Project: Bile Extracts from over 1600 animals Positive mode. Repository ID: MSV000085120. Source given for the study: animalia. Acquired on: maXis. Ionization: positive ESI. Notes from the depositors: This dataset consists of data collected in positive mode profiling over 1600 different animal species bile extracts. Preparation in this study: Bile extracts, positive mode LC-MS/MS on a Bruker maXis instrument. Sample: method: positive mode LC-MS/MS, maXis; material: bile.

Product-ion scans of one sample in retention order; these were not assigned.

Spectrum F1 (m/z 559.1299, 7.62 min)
    559.130: 999
    504.304: 29
    225.048: 23
    379.305: 12
    357.070: 12
    301.058: 11
    184.074: 11
    227.182: 11
    224.074: 11
    223.067: 10

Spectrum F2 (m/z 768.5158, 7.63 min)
    184.076: 999
    250.178: 211
    585.445: 118
    236.165: 88
    266.172: 62
    185.082: 56
    586.449: 56
    583.440: 54
    146.984: 52
    221.179: 51

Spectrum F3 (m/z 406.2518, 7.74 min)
    406.250: 999
    196.115: 210
    119.091: 40
    197.117: 39
    184.076: 24
    210.126: 12
    264.270: 10
    390.225: 8
    212.081: 6
    391.232: 6

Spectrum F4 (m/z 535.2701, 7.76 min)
    535.268: 999
    507.267: 165
    447.225: 101
    435.256: 100
    506.213: 89
    256.268: 75
    184.080: 69
    508.276: 54
    463.235: 47
    507.185: 45

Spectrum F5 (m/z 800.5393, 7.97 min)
    184.076: 999
    617.474: 632
    741.466: 499
    618.477: 253
    742.472: 208
    800.540: 149
    613.481: 89
    614.486: 80
    146.985: 68
    619.477: 63

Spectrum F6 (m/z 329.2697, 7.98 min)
    184.076: 999
    327.346: 710
    236.239: 671
    326.346: 298
    327.081: 272
    264.260: 178
    286.284: 144
    296.293: 135
    237.241: 130
    125.004: 91

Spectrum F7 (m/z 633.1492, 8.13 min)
    633.149: 999
    184.075: 39
    357.068: 25
    355.065: 19
    223.069: 17
    224.050: 15
    301.060: 14
    375.090: 14
    199.028: 13
    286.013: 13

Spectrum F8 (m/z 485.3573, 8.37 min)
    485.359: 999
    184.076: 128
    441.293: 34
    203.084: 28
    236.243: 26
    469.362: 16
    264.273: 14
    228.216: 14
    148.054: 13
    442.232: 12

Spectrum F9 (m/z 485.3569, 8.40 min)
    485.358: 999
    441.284: 439
    442.293: 241
    184.070: 165
    443.304: 135
    315.153: 107
    236.236: 75
    483.357: 68
    316.156: 65
    184.882: 57

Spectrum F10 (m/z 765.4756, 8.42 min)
    765.474: 999
    467.259: 449
    184.075: 358
    507.291: 236
    468.264: 111
    281.174: 67
    508.296: 65
    441.296: 55
    299.222: 46
    146.987: 35

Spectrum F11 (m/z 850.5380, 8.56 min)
    184.076: 999
    667.473: 500
    146.985: 286
    791.460: 215
    668.474: 205
    850.534: 165
    792.446: 85
    645.487: 58
    669.474: 57
    305.976: 52

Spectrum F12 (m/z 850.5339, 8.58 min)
    184.076: 999
    667.469: 512
    146.986: 370
    668.470: 256
    791.466: 238
    850.543: 183
    792.463: 114
    305.980: 79
    669.471: 68
    645.490: 56

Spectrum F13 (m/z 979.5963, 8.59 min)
    979.604: 999
    521.314: 84
    146.986: 73
    184.075: 69
    481.278: 58
    774.514: 55
    681.386: 51
    681.352: 47
    481.238: 46
    721.412: 43

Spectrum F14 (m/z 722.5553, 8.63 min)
    722.552: 999
    184.077: 555
    146.986: 119
    541.421: 113
    519.439: 46
    385.268: 45
    665.409: 43
    665.374: 26
    185.078: 26
    542.428: 24

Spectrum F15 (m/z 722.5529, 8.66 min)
    722.555: 999
    184.076: 986
    146.983: 118
    541.408: 67
    185.077: 60
    385.271: 59
    665.395: 57
    519.435: 50
    542.415: 31
    560.497: 30

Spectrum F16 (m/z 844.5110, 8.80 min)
    184.075: 999
    146.986: 520
    776.515: 484
    593.457: 370
    717.448: 288
    777.537: 240
    718.453: 132
    594.462: 119
    185.083: 100
    663.490: 96

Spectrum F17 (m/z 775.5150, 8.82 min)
    184.076: 999
    717.445: 200
    593.454: 177
    146.986: 128
    718.450: 78
    594.455: 68
    571.471: 49
    185.079: 39

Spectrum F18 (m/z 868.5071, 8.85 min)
    184.076: 999
    800.522: 453
    617.455: 373
    741.436: 288
    146.987: 269
    801.523: 246
    618.462: 215
    742.453: 152
    595.471: 86
    185.079: 70

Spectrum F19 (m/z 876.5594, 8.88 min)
    693.487: 999
    184.074: 748
    146.985: 661
    305.983: 496
    817.472: 391
    694.488: 378
    876.564: 320
    818.487: 173
    671.507: 155
    306.983: 127

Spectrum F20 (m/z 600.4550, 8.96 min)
    532.466: 999
    533.466: 415
    534.477: 117
    115.058: 72
    600.462: 63
    442.345: 58
    312.318: 57
    143.089: 52
    152.046: 46
    531.389: 46

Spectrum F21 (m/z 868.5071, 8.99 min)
    184.074: 999
    617.447: 707
    800.509: 666
    146.985: 590
    741.445: 444
    801.515: 315
    618.448: 243
    802.516: 196
    689.510: 178
    595.465: 162

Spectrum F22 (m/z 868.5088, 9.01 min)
    184.077: 999
    800.532: 612
    617.449: 581
    741.447: 382
    146.987: 373
    801.524: 225
    618.471: 181
    742.454: 165
    618.443: 143
    802.511: 141

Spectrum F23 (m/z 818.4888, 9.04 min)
    184.075: 999
    146.985: 206
    567.440: 103
    750.504: 103
    691.437: 68
    185.083: 64
    751.504: 56
    568.437: 53
    643.469: 46
    692.424: 37

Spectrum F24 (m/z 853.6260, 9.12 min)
    184.077: 999
    853.622: 353
    146.986: 142
    669.479: 67
    788.515: 54
    305.980: 54
    605.446: 48
    671.513: 44
    729.443: 41
    669.521: 40

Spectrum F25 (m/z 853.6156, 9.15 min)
    184.075: 999
    853.622: 477
    146.987: 110
    793.474: 80
    605.460: 67
    669.467: 52
    671.507: 52
    850.705: 51
    670.490: 50
    788.534: 48

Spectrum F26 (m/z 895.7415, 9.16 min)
    895.738: 999
    184.077: 764
    826.536: 340
    643.474: 295
    319.226: 274
    767.463: 211
    827.538: 192
    146.987: 191
    644.468: 161
    768.464: 139

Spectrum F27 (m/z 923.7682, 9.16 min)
    923.762: 999
    921.751: 454
    319.222: 217
    641.508: 146
    639.506: 125
    640.500: 105
    184.080: 87
    305.985: 58
    921.998: 57
    920.747: 52

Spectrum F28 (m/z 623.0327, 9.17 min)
    540.008: 999
    623.032: 890
    477.995: 363
    393.972: 287
    558.022: 250
    478.994: 231
    415.987: 209
    331.951: 207
    455.992: 200
    475.997: 191

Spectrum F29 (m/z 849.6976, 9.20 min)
    184.076: 999
    849.701: 448
    567.423: 56
    571.466: 51
    184.020: 43
    832.589: 38
    545.453: 36
    185.081: 33
    594.474: 33
    593.454: 32

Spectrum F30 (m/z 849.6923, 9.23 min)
    184.076: 999
    849.696: 209
    185.078: 46
    146.987: 36
    184.028: 31
    567.438: 29
    669.484: 25
    545.459: 22
    578.506: 20
